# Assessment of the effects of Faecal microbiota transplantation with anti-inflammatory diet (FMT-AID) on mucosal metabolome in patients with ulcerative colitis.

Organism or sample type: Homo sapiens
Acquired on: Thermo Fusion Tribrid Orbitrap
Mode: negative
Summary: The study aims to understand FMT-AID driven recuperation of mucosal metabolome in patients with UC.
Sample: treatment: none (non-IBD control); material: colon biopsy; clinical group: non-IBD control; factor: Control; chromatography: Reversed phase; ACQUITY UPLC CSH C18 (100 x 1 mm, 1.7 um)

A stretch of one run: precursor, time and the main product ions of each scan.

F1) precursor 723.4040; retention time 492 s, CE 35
M/Z = 51.492 56.771 61.555 96.009 106.570 135.227 139.010 162.751 173.468 334.879
rel. int. = 148 148 175 175 143 159 157 158 999 170

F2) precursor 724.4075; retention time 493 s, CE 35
M/Z = 55.926 115.050 128.034 130.086 143.004 253.788 522.080 690.568 715.309 715.828
rel. int. = 653 674 888 853 723 872 739 696 890 999

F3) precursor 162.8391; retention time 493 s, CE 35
M/Z = 50.963 55.069 118.029 119.050 135.176 162.838
rel. int. = 25 32 36 40 30 999

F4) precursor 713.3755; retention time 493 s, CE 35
M/Z = 77.910 128.035 190.135 352.149 377.051 406.854
rel. int. = 620 999 842 735 736 844

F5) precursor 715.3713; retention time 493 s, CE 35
M/Z = 64.965 65.098 128.034 130.086 148.814 161.090 228.170 321.252 372.376 472.270 565.339 641.286 685.384
rel. int. = 297 285 632 999 473 322 338 316 331 326 632 345 809

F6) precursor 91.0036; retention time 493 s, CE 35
M/Z = 53.985 54.893 59.012
rel. int. = 865 999 797

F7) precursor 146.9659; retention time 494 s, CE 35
M/Z = 61.988 66.073 89.024 100.933 102.931 102.937 102.948 124.021 132.905 138.960
rel. int. = 999 105 188 212 650 157 159 108 111 109

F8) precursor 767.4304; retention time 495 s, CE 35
M/Z = 66.026 90.030 172.173 651.456
rel. int. = 838 766 870 999

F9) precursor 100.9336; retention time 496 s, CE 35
M/Z = 87.086 91.920 100.933
rel. int. = 509 455 999

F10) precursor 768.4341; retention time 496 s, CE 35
M/Z = 87.919 128.034 166.024 252.177 262.870 338.993 530.979 558.321 627.263 654.906 728.104
rel. int. = 450 999 405 505 416 436 493 490 447 427 522

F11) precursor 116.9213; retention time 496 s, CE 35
M/Z = 99.925 100.925
rel. int. = 999 70

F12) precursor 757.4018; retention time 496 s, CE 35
M/Z = 59.044 60.017 65.094 127.069 133.037 242.126 289.350 458.967
rel. int. = 868 850 814 878 937 864 999 950

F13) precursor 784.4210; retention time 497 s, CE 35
M/Z = 61.988 78.958 85.951 85.954 114.055 400.297 542.675 646.592 784.412
rel. int. = 999 22 23 21 26 21 21 23 36

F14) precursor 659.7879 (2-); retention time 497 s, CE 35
M/Z = 73.308 73.311 87.056 96.008 113.071 128.034 129.066 148.769 148.778 148.788 148.799 148.806 164.071 173.464 181.097 222.124 224.139 240.134 277.166 339.166 352.150 400.649 409.654 516.243 641.773 650.777 651.280 659.783
rel. int. = 31 25 74 47 48 34 288 23 31 40 28 28 63 32 90 22 65 24 23 61 60 41 22 52 30 251 38 999

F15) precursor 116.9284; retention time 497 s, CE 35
M/Z = 99.925 100.925 116.928
rel. int. = 779 48 999

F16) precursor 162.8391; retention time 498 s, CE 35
M/Z = 69.039 69.976 94.924 107.126 119.050 124.067 126.073 162.838
rel. int. = 55 47 55 41 46 40 45 999

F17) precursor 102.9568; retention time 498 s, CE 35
M/Z = 78.052 94.902 94.996 95.858
rel. int. = 911 999 738 760

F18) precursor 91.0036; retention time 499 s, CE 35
M/Z = 54.054 79.960 81.062
rel. int. = 948 999 920

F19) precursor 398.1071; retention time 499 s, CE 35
M/Z = 61.988 67.608 72.686 80.362 94.292 111.357 113.521 117.308 136.076 163.782 173.467 180.297 241.989
rel. int. = 981 101 114 130 102 92 93 94 110 119 999 108 107

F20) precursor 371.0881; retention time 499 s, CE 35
M/Z = 66.985 67.900 134.060 163.145 292.149 339.907
rel. int. = 472 490 999 482 489 544

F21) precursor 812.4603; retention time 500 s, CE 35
M/Z = 60.987 142.141 219.235 227.139 332.657 339.147 362.130 515.758 596.178 658.869 805.309
rel. int. = 876 719 736 859 761 759 839 999 829 848 923

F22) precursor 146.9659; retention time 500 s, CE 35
M/Z = 61.988 79.024 89.024 100.925 102.931 102.948 111.889
rel. int. = 999 107 107 103 561 260 101

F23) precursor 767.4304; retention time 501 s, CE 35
M/Z = 52.040 143.887 213.753 241.194 525.880 556.456
rel. int. = 875 868 940 999 967 955

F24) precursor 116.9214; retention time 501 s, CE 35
M/Z = 73.029 99.925 100.925
rel. int. = 25 999 60

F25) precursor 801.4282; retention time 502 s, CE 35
M/Z = 56.891 100.952 128.852 132.095 156.108 161.096 202.777 280.286 417.842 643.012
rel. int. = 873 888 999 919 876 931 910 886 966 917

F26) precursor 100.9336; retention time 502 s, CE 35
M/Z = 94.968 100.933
rel. int. = 606 999

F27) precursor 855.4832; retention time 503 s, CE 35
M/Z = 72.985 89.024 100.933 158.961 289.347 443.487 468.402 607.118
rel. int. = 641 999 805 736 710 711 826 677

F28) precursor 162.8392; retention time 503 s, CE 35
M/Z = 60.058 118.835 162.838
rel. int. = 25 28 999

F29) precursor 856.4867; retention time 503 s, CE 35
M/Z = 66.939 78.958 95.884 128.034 148.117 231.066 293.322 352.174 404.009 468.067 631.091 754.722 786.705 824.689
rel. int. = 438 744 385 999 451 465 465 465 432 554 480 520 558 495

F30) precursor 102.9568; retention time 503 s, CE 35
M/Z = 53.916 54.322 56.408 58.035 60.241 61.451 64.551 67.134
rel. int. = 932 920 890 999 832 863 919 823

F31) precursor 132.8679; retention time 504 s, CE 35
M/Z = 71.013 99.925 100.933 102.931 102.937 115.003 115.920 132.867
rel. int. = 20 158 627 285 66 26 999 256

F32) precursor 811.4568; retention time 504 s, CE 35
M/Z = 78.955 148.917 180.895 231.865 251.788 340.700 393.299 612.345
rel. int. = 820 999 771 780 859 868 742 844

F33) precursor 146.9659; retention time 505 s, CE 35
M/Z = 61.988 66.974 89.024 100.933 101.923 102.931 102.937 102.948
rel. int. = 999 81 191 97 70 541 107 139

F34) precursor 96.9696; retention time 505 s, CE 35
M/Z = 78.958 79.957 96.969
rel. int. = 999 135 106

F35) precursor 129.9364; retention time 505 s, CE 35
M/Z = 53.043 58.015 61.988 65.907 88.040 95.909
rel. int. = 88 88 999 87 313 91

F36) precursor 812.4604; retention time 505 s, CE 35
M/Z = 101.022 108.848 158.924 202.971 400.919 471.430 511.716 615.062
rel. int. = 640 745 674 713 695 731 999 826

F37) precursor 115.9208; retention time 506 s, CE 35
M/Z = 99.925 115.920
rel. int. = 905 999

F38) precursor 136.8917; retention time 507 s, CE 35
M/Z = 64.921 92.919 93.034 99.925 108.021 136.891
rel. int. = 27 51 999 120 57 520

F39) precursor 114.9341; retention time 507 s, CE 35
M/Z = 54.275 56.439 61.223 62.384 89.358 97.931 114.933
rel. int. = 70 61 57 58 60 696 999

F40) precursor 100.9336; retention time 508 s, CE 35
M/Z = 81.039 100.933
rel. int. = 715 999

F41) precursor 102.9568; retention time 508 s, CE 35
M/Z = 52.541 52.998 57.941 60.507 62.186 72.126 74.760
rel. int. = 871 825 888 977 843 939 999

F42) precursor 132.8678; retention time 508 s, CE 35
M/Z = 99.925 100.933 102.931 102.937 115.003 115.920 132.867
rel. int. = 130 523 287 54 31 999 256

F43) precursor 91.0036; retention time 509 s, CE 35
M/Z = 50.935 54.910 82.104
rel. int. = 965 999 926

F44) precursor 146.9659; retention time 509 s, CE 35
M/Z = 61.988 100.932 102.931 102.937 102.948 146.965
rel. int. = 999 61 520 74 154 79

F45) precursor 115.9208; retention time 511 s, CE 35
M/Z = 99.925 115.920
rel. int. = 958 999

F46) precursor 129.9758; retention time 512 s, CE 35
M/Z = 50.900 61.988 88.040 95.950 97.918 97.931
rel. int. = 73 999 257 76 85 121

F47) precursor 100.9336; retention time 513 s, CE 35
M/Z = 53.921 58.246 72.681 75.190 81.688 95.435
rel. int. = 848 857 999 932 844 949

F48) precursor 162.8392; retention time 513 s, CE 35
M/Z = 52.920 66.098 95.871 118.992 162.838
rel. int. = 23 24 25 55 999

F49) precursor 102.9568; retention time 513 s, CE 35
M/Z = 87.028 89.054 95.041 102.956
rel. int. = 999 934 951 889

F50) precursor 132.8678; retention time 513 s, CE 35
M/Z = 99.925 100.933 102.931 102.937 115.003 115.920 132.867
rel. int. = 110 540 272 49 27 999 208

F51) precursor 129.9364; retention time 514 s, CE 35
M/Z = 60.995 61.988 80.932 88.040
rel. int. = 76 999 77 315
